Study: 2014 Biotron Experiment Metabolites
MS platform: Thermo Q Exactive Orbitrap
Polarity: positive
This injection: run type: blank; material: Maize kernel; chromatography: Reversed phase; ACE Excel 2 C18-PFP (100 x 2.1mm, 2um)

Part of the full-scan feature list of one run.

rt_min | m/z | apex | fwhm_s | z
2.38 | 149.0821 | 4.4e6 | 3 | 1
2.38 | 134.0712 | 3.2e6 | 3 | -
2.38 | 161.0822 | 3.1e6 | 3 | 1
2.38 | 120.0560 | 2.2e6 | 3 | 1
2.39 | 94.0532 | 5.8e6 | 3 | 1
2.39 | 85.0402 | 1.9e6 | 3 | 1
2.39 | 82.0533 | 6.7e6 | 2 | 1
2.66 | 82.0532 | 9.2e6 | 3 | 1
2.74 | 134.0713 | 4.7e6 | 2 | -
2.75 | 123.0791 | 2.8e7 | 3 | 1
2.75 | 135.0797 | 2.1e7 | 3 | 1
2.75 | 82.0532 | 1.4e7 | 3 | 1
2.75 | 94.0531 | 1.1e7 | 3 | 1
2.75 | 149.0822 | 7.6e6 | 3 | 1
2.75 | 161.0824 | 5.3e6 | 3 | 1
2.75 | 85.0403 | 4.0e6 | 3 | 1
2.75 | 81.0458 | 3.7e6 | 3 | -
2.75 | 120.0561 | 3.6e6 | 3 | 1
2.85 | 134.0712 | 3.6e6 | 3 | -
2.85 | 120.0560 | 2.9e6 | 3 | 1
2.85 | 123.0791 | 2.1e7 | 4 | 1
2.85 | 135.0796 | 1.5e7 | 3 | 1
2.85 | 149.0821 | 5.4e6 | 3 | 1
2.85 | 161.0822 | 3.8e6 | 3 | 1
2.85 | 81.0457 | 2.2e6 | 3 | -
2.86 | 82.0532 | 1.0e7 | 3 | 1
2.86 | 85.0402 | 2.7e6 | 3 | 1
2.86 | 94.0532 | 6.9e6 | 4 | 1
2.94 | 134.0713 | 3.1e6 | 4 | -
2.95 | 123.0791 | 1.7e7 | 4 | 1
2.95 | 135.0797 | 1.1e7 | 4 | 1
2.95 | 94.0534 | 6.0e6 | 4 | 1
2.95 | 149.0822 | 4.3e6 | 4 | 1
2.95 | 161.0823 | 3.0e6 | 4 | 1
2.95 | 120.0560 | 2.3e6 | 4 | 1
2.95 | 85.0403 | 2.0e6 | 4 | 1
2.96 | 82.0532 | 7.0e6 | 4 | 1
3.04 | 123.0792 | 2.3e7 | 4 | 1
3.04 | 94.0531 | 8.0e6 | 3 | 1
3.04 | 149.0823 | 5.7e6 | 3 | 1
3.04 | 81.0458 | 2.9e6 | 3 | -
3.05 | 82.0532 | 9.2e6 | 2 | 1
3.05 | 161.0824 | 4.0e6 | 3 | 1
3.05 | 134.0714 | 3.7e6 | 4 | -
3.06 | 135.0798 | 1.5e7 | 3 | 1
3.06 | 120.0561 | 2.9e6 | 4 | 1
3.06 | 85.0403 | 2.8e6 | 3 | 1
3.15 | 94.0534 | 5.7e6 | 2 | 1
3.15 | 85.0402 | 2.0e6 | 3 | 1
3.15 | 135.0796 | 1.3e7 | 2 | 1
3.15 | 82.0533 | 7.2e6 | 2 | 1
3.15 | 149.0822 | 4.6e6 | 2 | 1
3.15 | 134.0713 | 4.1e6 | 2 | -
3.15 | 161.0823 | 3.5e6 | 2 | 1
3.15 | 120.0560 | 2.5e6 | 2 | 1
3.16 | 123.0791 | 1.8e7 | 2 | 1
3.26 | 82.0532 | 7.9e6 | 3 | 1
3.26 | 94.0532 | 5.8e6 | 3 | 1
3.26 | 85.0402 | 2.1e6 | 3 | 1
3.26 | 81.0457 | 2.1e6 | 3 | -
3.33 | 123.0792 | 2.2e7 | 4 | 1
3.33 | 135.0797 | 1.5e7 | 4 | 1
3.33 | 149.0822 | 5.6e6 | 4 | 1
3.33 | 134.0715 | 5.0e6 | 2 | -
3.33 | 161.0824 | 4.1e6 | 4 | 1
3.33 | 120.0561 | 3.1e6 | 4 | 1
3.34 | 82.0531 | 9.9e6 | 3 | 1
3.34 | 94.0532 | 7.6e6 | 4 | 1
3.34 | 81.0458 | 2.9e6 | 3 | -
3.34 | 85.0403 | 2.9e6 | 4 | 1
3.50 | 94.0533 | 4.6e6 | 4 | 1
3.50 | 82.0533 | 6.3e6 | 4 | 1
3.50 | 123.0791 | 1.5e7 | 4 | 1
3.50 | 149.0821 | 4.3e6 | 4 | 1
3.50 | 161.0823 | 3.3e6 | 4 | 1
3.50 | 134.0713 | 3.1e6 | 4 | -
3.50 | 120.0560 | 2.0e6 | 4 | 1
3.58 | 94.0532 | 3.8e6 | 2 | 1
3.68 | 123.0792 | 6.1e6 | 2 | 1
3.68 | 135.0798 | 5.1e6 | 2 | 1
3.68 | 82.0532 | 2.4e6 | 2 | 1
3.68 | 94.0531 | 2.4e6 | 2 | 1
3.78 | 135.0800 | 3.5e6 | 2 | 1
3.79 | 123.0794 | 3.8e6 | 2 | 1
3.98 | 135.0799 | 2.1e6 | 2 | 1
3.98 | 123.0793 | 2.1e6 | 2 | 1
4.17 | 135.0798 | 2.8e6 | 1 | 1
4.17 | 123.0792 | 2.7e6 | 1 | 1
4.29 | 123.0793 | 3.1e6 | 2 | 1
4.29 | 135.0799 | 2.9e6 | 2 | 1
4.38 | 123.0793 | 2.4e6 | 3 | 1
4.38 | 135.0799 | 2.2e6 | 3 | 1
4.50 | 123.0792 | 2.6e6 | 2 | 1
4.50 | 135.0799 | 2.6e6 | 2 | 1
4.61 | 135.0800 | 2.6e6 | 2 | 1
4.61 | 123.0793 | 2.4e6 | 1 | 1
4.72 | 135.0797 | 1.9e6 | 3 | 1
4.80 | 123.0792 | 3.2e6 | 3 | 1
4.80 | 135.0798 | 3.2e6 | 3 | 1
4.94 | 135.0797 | 2.2e6 | 3 | 1
4.94 | 123.0791 | 2.0e6 | 3 | 1
5.04 | 123.0791 | 3.6e6 | 1 | 1
5.04 | 135.0797 | 3.3e6 | 1 | 1
5.04 | 82.0530 | 2.0e6 | 1 | 1
5.15 | 123.0792 | 3.6e6 | 1 | 1
5.15 | 135.0798 | 3.5e6 | 2 | 1
5.24 | 123.0792 | 3.8e6 | 1 | 1
5.24 | 135.0798 | 3.3e6 | 1 | 1
5.28 | 135.0799 | 2.9e6 | 2 | 1
5.37 | 123.0791 | 4.8e6 | 1 | 1
5.37 | 135.0797 | 4.4e6 | 1 | 1
5.37 | 82.0530 | 2.3e6 | 1 | 1
5.37 | 94.0531 | 2.1e6 | 1 | 1
5.46 | 123.0791 | 2.9e6 | 1 | 1
5.46 | 135.0797 | 2.3e6 | 1 | 1
5.59 | 135.0799 | 3.5e6 | 2 | 1
5.59 | 123.0793 | 3.3e6 | 2 | 1
5.67 | 135.0797 | 2.9e6 | 3 | 1
5.67 | 123.0791 | 2.6e6 | 3 | 1
5.77 | 123.0791 | 3.9e6 | 2 | 1
5.77 | 135.0797 | 3.6e6 | 2 | 1
5.77 | 82.0530 | 2.2e6 | 1 | 1
5.87 | 123.0791 | 5.1e6 | 2 | 1
5.87 | 135.0797 | 4.5e6 | 2 | 1
5.87 | 82.0530 | 2.3e6 | 2 | 1
5.99 | 123.0792 | 5.6e6 | 2 | 1
5.99 | 135.0798 | 5.1e6 | 2 | 1
5.99 | 82.0531 | 2.3e6 | 2 | 1
5.99 | 94.0532 | 2.3e6 | 2 | 1
6.07 | 123.0792 | 3.7e6 | 3 | 1
6.07 | 135.0798 | 3.5e6 | 3 | 1
6.07 | 82.0532 | 2.1e6 | 2 | 1
6.18 | 135.0799 | 3.2e6 | 2 | 1
6.18 | 123.0793 | 3.0e6 | 3 | 1
6.27 | 135.0800 | 3.6e6 | 2 | 1
6.27 | 123.0793 | 3.5e6 | 2 | 1
6.38 | 123.0791 | 7.4e6 | 1 | 1
6.38 | 135.0798 | 7.0e6 | 1 | 1
6.38 | 94.0532 | 2.7e6 | 1 | 1
6.38 | 82.0531 | 2.5e6 | 2 | 1
6.38 | 134.0714 | 2.2e6 | 1 | -
6.38 | 149.0823 | 2.1e6 | 1 | 1
6.48 | 123.0790 | 7.1e6 | 2 | 1
6.48 | 135.0796 | 6.5e6 | 2 | 1
6.48 | 82.0530 | 2.8e6 | 2 | 1
6.48 | 94.0530 | 2.5e6 | 2 | 1
6.48 | 134.0712 | 2.1e6 | 1 | -
6.48 | 149.0821 | 2.1e6 | 2 | 1
6.56 | 123.0792 | 2.1e6 | 2 | 1
6.59 | 135.0796 | 3.3e6 | 2 | 1
6.59 | 123.0790 | 3.3e6 | 2 | 1
6.68 | 135.0796 | 5.9e6 | 2 | 1
6.68 | 123.0790 | 5.8e6 | 2 | 1
6.68 | 94.0531 | 2.5e6 | 2 | 1
6.68 | 82.0532 | 2.4e6 | 2 | 1
6.79 | 123.0792 | 3.0e6 | 2 | 1
6.79 | 135.0799 | 2.9e6 | 2 | 1
6.87 | 123.0791 | 5.6e6 | 3 | 1
6.87 | 135.0797 | 4.7e6 | 3 | 1
6.87 | 82.0530 | 2.5e6 | 3 | 1
6.87 | 94.0527 | 2.2e6 | 1 | 1
7.00 | 123.0791 | 5.7e6 | 2 | 1
7.00 | 135.0797 | 5.1e6 | 2 | 1
7.00 | 94.0529 | 2.4e6 | 2 | 1
7.00 | 82.0530 | 2.4e6 | 2 | 1
7.10 | 123.0792 | 4.1e6 | 2 | 1
7.10 | 135.0798 | 3.7e6 | 3 | 1
7.10 | 82.0531 | 2.2e6 | 2 | 1
7.23 | 123.0791 | 5.7e6 | 2 | 1
7.23 | 135.0798 | 5.5e6 | 2 | 1
7.23 | 82.0530 | 2.6e6 | 2 | 1
7.23 | 94.0529 | 2.2e6 | 2 | 1
7.33 | 123.0790 | 7.3e6 | 2 | 1
7.33 | 135.0796 | 6.6e6 | 2 | 1
7.33 | 82.0531 | 2.6e6 | 2 | 1
7.33 | 134.0713 | 2.2e6 | 1 | -
7.34 | 94.0533 | 3.7e6 | 2 | 1
7.41 | 123.0792 | 6.7e6 | 3 | 1
7.41 | 135.0798 | 5.9e6 | 3 | 1
7.41 | 82.0532 | 2.8e6 | 3 | 1
7.41 | 94.0531 | 2.5e6 | 2 | 1
7.51 | 123.0791 | 4.2e6 | 3 | 1
7.51 | 135.0797 | 3.8e6 | 3 | 1
7.51 | 82.0530 | 2.0e6 | 3 | 1
7.62 | 135.0797 | 4.6e6 | 2 | 1
7.62 | 123.0791 | 4.4e6 | 2 | 1
7.62 | 82.0530 | 2.1e6 | 2 | 1
7.72 | 123.0793 | 5.7e6 | 2 | 1
7.72 | 135.0799 | 5.6e6 | 2 | 1
7.72 | 82.0531 | 2.4e6 | 2 | 1
7.72 | 94.0529 | 2.4e6 | 2 | 1
7.83 | 123.0792 | 3.6e6 | 3 | 1
7.83 | 135.0798 | 3.4e6 | 3 | -
7.83 | 82.0531 | 2.1e6 | 3 | 1
7.90 | 123.0791 | 4.2e6 | 3 | 1
7.90 | 135.0797 | 4.1e6 | 3 | 1
7.99 | 123.0791 | 8.3e6 | 2 | 1
7.99 | 135.0798 | 6.3e6 | 2 | 1
7.99 | 94.0533 | 3.1e6 | 2 | 1
7.99 | 82.0533 | 2.8e6 | 3 | 1
7.99 | 149.0823 | 2.2e6 | 2 | 1
8.08 | 123.0792 | 6.1e6 | 3 | 1
8.10 | 135.0797 | 6.1e6 | 3 | 1
8.10 | 82.0530 | 3.3e6 | 3 | 1
8.10 | 94.0532 | 2.7e6 | 3 | 1
8.19 | 123.0792 | 1.4e7 | 2 | 1
8.19 | 135.0798 | 1.1e7 | 2 | 1
8.19 | 82.0534 | 5.6e6 | 2 | 1
8.19 | 94.0536 | 5.3e6 | 1 | 1
8.19 | 149.0823 | 3.6e6 | 2 | 1
8.19 | 134.0715 | 2.8e6 | 2 | -
8.19 | 161.0824 | 2.7e6 | 2 | 1
8.19 | 120.0562 | 2.3e6 | 2 | 1
8.28 | 123.0791 | 1.2e7 | 3 | 1
8.28 | 135.0797 | 1.1e7 | 3 | 1
8.28 | 94.0536 | 6.0e6 | 1 | 1
8.28 | 82.0534 | 5.0e6 | 3 | 1
8.28 | 149.0822 | 3.1e6 | 3 | 1
8.28 | 134.0715 | 2.7e6 | 1 | -
8.28 | 120.0562 | 2.4e6 | 1 | 1
8.28 | 161.0824 | 2.1e6 | 3 | 1
8.38 | 135.0796 | 1.6e7 | 2 | 1
8.38 | 123.0790 | 1.6e7 | 2 | 1
8.38 | 82.0533 | 7.2e6 | 2 | 1
8.38 | 94.0532 | 7.0e6 | 2 | 1
8.38 | 149.0821 | 4.7e6 | 2 | 1
8.38 | 134.0713 | 3.7e6 | 1 | -
8.38 | 161.0822 | 3.4e6 | 2 | 1
8.38 | 120.0560 | 3.2e6 | 2 | 1
8.38 | 81.0457 | 2.4e6 | 2 | -
8.38 | 85.0402 | 2.2e6 | 2 | 1
8.48 | 82.0533 | 5.4e6 | 4 | 1
8.50 | 149.0821 | 3.4e6 | 3 | 1
8.50 | 134.0712 | 2.7e6 | 3 | -
8.50 | 161.0822 | 2.4e6 | 3 | 1
8.50 | 123.0791 | 1.3e7 | 3 | 1
8.50 | 135.0796 | 1.1e7 | 3 | 1
8.50 | 94.0533 | 5.4e6 | 3 | 1
8.50 | 120.0560 | 2.4e6 | 3 | 1
8.59 | 123.0792 | 1.4e7 | 3 | 1
8.59 | 94.0534 | 5.4e6 | 3 | 1
8.59 | 149.0821 | 3.5e6 | 3 | 1
8.59 | 134.0712 | 2.9e6 | 4 | -
8.59 | 120.0560 | 2.4e6 | 4 | 1
8.59 | 135.0796 | 1.3e7 | 3 | 1
8.59 | 82.0533 | 7.4e6 | 2 | 1
8.59 | 161.0822 | 2.8e6 | 3 | 1
8.59 | 81.0457 | 2.0e6 | 3 | -
8.68 | 82.0533 | 5.0e6 | 4 | 1
8.69 | 123.0792 | 1.0e7 | 3 | 1
8.69 | 135.0797 | 8.2e6 | 3 | 1
8.69 | 149.0822 | 2.7e6 | 3 | 1
8.69 | 134.0713 | 2.4e6 | 3 | -
8.69 | 94.0532 | 3.3e6 | 4 | -
8.78 | 123.0794 | 1.8e7 | 1 | 1
8.78 | 135.0798 | 1.6e7 | 1 | 1
8.78 | 82.0533 | 8.2e6 | 1 | 1
8.78 | 94.0532 | 7.3e6 | 1 | 1
8.78 | 149.0823 | 4.8e6 | 1 | 1
8.78 | 134.0715 | 4.3e6 | 1 | -
8.78 | 161.0825 | 3.5e6 | 1 | 1
8.78 | 120.0562 | 3.4e6 | 1 | 1
8.78 | 81.0458 | 2.5e6 | 1 | -
8.78 | 85.0403 | 2.4e6 | 1 | 1
8.90 | 94.0534 | 7.2e6 | 2 | 1
8.90 | 123.0791 | 1.7e7 | 2 | 1
8.90 | 149.0822 | 4.7e6 | 2 | 1
8.90 | 134.0713 | 3.8e6 | 2 | -
8.90 | 161.0823 | 3.5e6 | 2 | 1
8.90 | 135.0797 | 1.5e7 | 2 | 1
8.90 | 82.0534 | 8.3e6 | 2 | 1
8.90 | 120.0561 | 3.0e6 | 2 | 1
8.90 | 81.0458 | 2.5e6 | 2 | -
8.90 | 85.0403 | 2.2e6 | 2 | 1
8.94 | 134.0713 | 2.0e6 | 2 | -
8.98 | 134.0713 | 2.3e6 | 3 | -
9.01 | 123.0794 | 1.5e7 | 3 | 1
9.01 | 135.0797 | 1.3e7 | 2 | 1
9.01 | 82.0532 | 7.8e6 | 1 | 1
9.01 | 94.0533 | 6.6e6 | 2 | 1
9.01 | 149.0822 | 4.3e6 | 2 | 1
9.01 | 161.0823 | 3.0e6 | 2 | 1
9.01 | 120.0561 | 2.4e6 | 2 | 1
9.01 | 85.0403 | 2.2e6 | 2 | 1
9.01 | 81.0458 | 2.1e6 | 3 | -
9.08 | 149.0821 | 2.3e6 | 2 | 1
9.08 | 134.0713 | 2.1e6 | 2 | -
9.08 | 123.0790 | 8.6e6 | 2 | 1
9.11 | 135.0797 | 9.1e6 | 3 | 1
9.11 | 94.0531 | 4.8e6 | 1 | 1
9.11 | 82.0531 | 4.8e6 | 1 | 1
9.19 | 123.0791 | 7.9e6 | 3 | 1
9.19 | 135.0797 | 6.4e6 | 3 | 1
9.19 | 82.0530 | 2.8e6 | 3 | 1
9.19 | 94.0530 | 2.7e6 | 3 | 1
9.19 | 149.0823 | 2.0e6 | 3 | 1
9.27 | 123.0790 | 1.1e7 | 3 | 1
9.27 | 135.0796 | 1.0e7 | 3 | 1
9.27 | 82.0533 | 5.8e6 | 3 | 1
9.27 | 94.0534 | 5.2e6 | 3 | 1
9.27 | 149.0821 | 3.1e6 | 3 | 1
9.27 | 161.0823 | 2.3e6 | 3 | 1
9.27 | 134.0713 | 2.0e6 | 3 | -
9.38 | 94.0533 | 6.2e6 | 3 | 1
9.38 | 81.0459 | 2.3e6 | 2 | -
9.38 | 85.0404 | 2.0e6 | 2 | 1
9.38 | 123.0793 | 1.8e7 | 2 | 1
9.38 | 135.0799 | 1.6e7 | 2 | 1
9.38 | 82.0532 | 9.0e6 | 2 | 1
9.38 | 149.0824 | 5.0e6 | 2 | 1
9.38 | 161.0825 | 3.8e6 | 2 | 1
9.38 | 134.0715 | 3.6e6 | 2 | -
9.38 | 120.0562 | 2.8e6 | 2 | 1
9.57 | 123.0791 | 1.8e7 | 2 | 1
9.57 | 135.0797 | 1.4e7 | 2 | 1
9.57 | 82.0532 | 9.2e6 | 2 | 1
9.57 | 94.0531 | 6.6e6 | 2 | 1
9.57 | 149.0822 | 4.9e6 | 2 | 1
9.57 | 161.0823 | 3.5e6 | 2 | 1
9.57 | 134.0713 | 2.8e6 | 6 | -
9.57 | 120.0560 | 2.6e6 | 2 | 1
9.57 | 81.0457 | 2.4e6 | 2 | -
9.57 | 85.0402 | 2.2e6 | 2 | -
9.71 | 123.0790 | 2.0e7 | 2 | 1
9.71 | 135.0796 | 1.7e7 | 2 | 1
9.71 | 82.0532 | 8.7e6 | 1 | 1
9.71 | 94.0533 | 8.6e6 | 1 | 1
9.71 | 149.0822 | 5.3e6 | 2 | 1
9.71 | 134.0713 | 4.0e6 | 2 | -
9.71 | 161.0823 | 3.9e6 | 2 | 1
9.71 | 120.0560 | 3.5e6 | 2 | 1
9.71 | 85.0402 | 2.7e6 | 1 | 1
9.71 | 81.0457 | 2.6e6 | 1 | -
9.78 | 134.0713 | 2.4e6 | 3 | -
9.80 | 123.0791 | 1.3e7 | 3 | 1
9.80 | 135.0797 | 1.0e7 | 3 | 1
9.80 | 82.0533 | 6.6e6 | 3 | 1
9.80 | 94.0533 | 5.3e6 | 3 | 1
9.80 | 149.0822 | 3.3e6 | 3 | 1
9.80 | 161.0823 | 2.3e6 | 3 | 1
9.88 | 123.0792 | 1.8e7 | 2 | 1
9.88 | 135.0797 | 1.6e7 | 1 | 1
9.88 | 82.0533 | 8.0e6 | 1 | 1
9.88 | 94.0532 | 6.4e6 | 2 | 1
9.88 | 134.0714 | 4.8e6 | 1 | -
9.88 | 149.0823 | 4.7e6 | 2 | 1
9.88 | 120.0561 | 3.5e6 | 1 | 1
9.88 | 161.0824 | 3.4e6 | 2 | 1
9.88 | 85.0403 | 2.1e6 | 1 | 1
9.88 | 81.0458 | 2.1e6 | 1 | -
9.96 | 161.0822 | 3.9e6 | 4 | -
9.98 | 82.0530 | 9.8e6 | 4 | 1
9.98 | 149.0821 | 5.2e6 | 4 | 1
9.99 | 135.0796 | 1.7e7 | 4 | 1
9.99 | 94.0531 | 7.5e6 | 2 | 1
9.99 | 134.0712 | 4.4e6 | 4 | -
9.99 | 120.0560 | 3.5e6 | 4 | 1
9.99 | 81.0457 | 2.6e6 | 2 | -
9.99 | 85.0403 | 2.4e6 | 2 | 1
10.05 | 149.0822 | 7.0e6 | 3 | 1
10.05 | 123.0791 | 2.6e7 | 3 | 1
10.05 | 94.0532 | 1.0e7 | 2 | 1
10.05 | 134.0713 | 5.1e6 | 3 | -
10.05 | 120.0561 | 4.2e6 | 3 | 1
10.05 | 81.0457 | 3.4e6 | 3 | -
10.05 | 85.0403 | 3.3e6 | 3 | 1
10.05 | 135.0797 | 2.2e7 | 3 | 1
10.05 | 82.0532 | 1.4e7 | 2 | 1
10.05 | 161.0824 | 5.2e6 | 3 | 1
10.13 | 123.0792 | 3.3e7 | 2 | 1
10.13 | 135.0798 | 2.9e7 | 2 | 1
10.13 | 82.0532 | 1.6e7 | 2 | 1
10.13 | 94.0533 | 1.2e7 | 2 | 1
10.13 | 149.0823 | 9.2e6 | 2 | 1
10.13 | 134.0714 | 7.2e6 | 2 | -
10.13 | 161.0824 | 6.9e6 | 2 | 1
10.13 | 120.0561 | 5.8e6 | 2 | 1
10.13 | 81.0458 | 3.9e6 | 2 | -
10.13 | 85.0403 | 3.9e6 | 2 | 1
10.14 | 93.0453 | 2.1e6 | 2 | -
10.24 | 134.0715 | 7.4e6 | 1 | -
10.25 | 123.0792 | 3.8e7 | 2 | 1
10.25 | 135.0799 | 3.7e7 | 1 | 1
10.25 | 82.0533 | 2.1e7 | 1 | 1
10.25 | 94.0533 | 1.6e7 | 1 | 1
10.25 | 149.0824 | 1.1e7 | 2 | 1
10.25 | 161.0825 | 8.6e6 | 2 | 1
10.25 | 120.0562 | 6.8e6 | 1 | 1
10.25 | 85.0404 | 5.0e6 | 1 | 1
10.25 | 81.0459 | 4.9e6 | 1 | -
10.25 | 93.0454 | 2.9e6 | 1 | -
10.25 | 79.0303 | 2.6e6 | 1 | 1
10.35 | 123.0791 | 3.0e7 | 3 | 1
10.35 | 135.0797 | 2.7e7 | 3 | 1
10.35 | 82.0533 | 1.4e7 | 3 | -
10.35 | 94.0533 | 1.1e7 | 3 | 1
10.35 | 149.0822 | 8.0e6 | 3 | 1
10.35 | 134.0714 | 6.9e6 | 3 | -
10.35 | 161.0824 | 6.2e6 | 3 | 1
10.35 | 120.0561 | 5.4e6 | 3 | 1
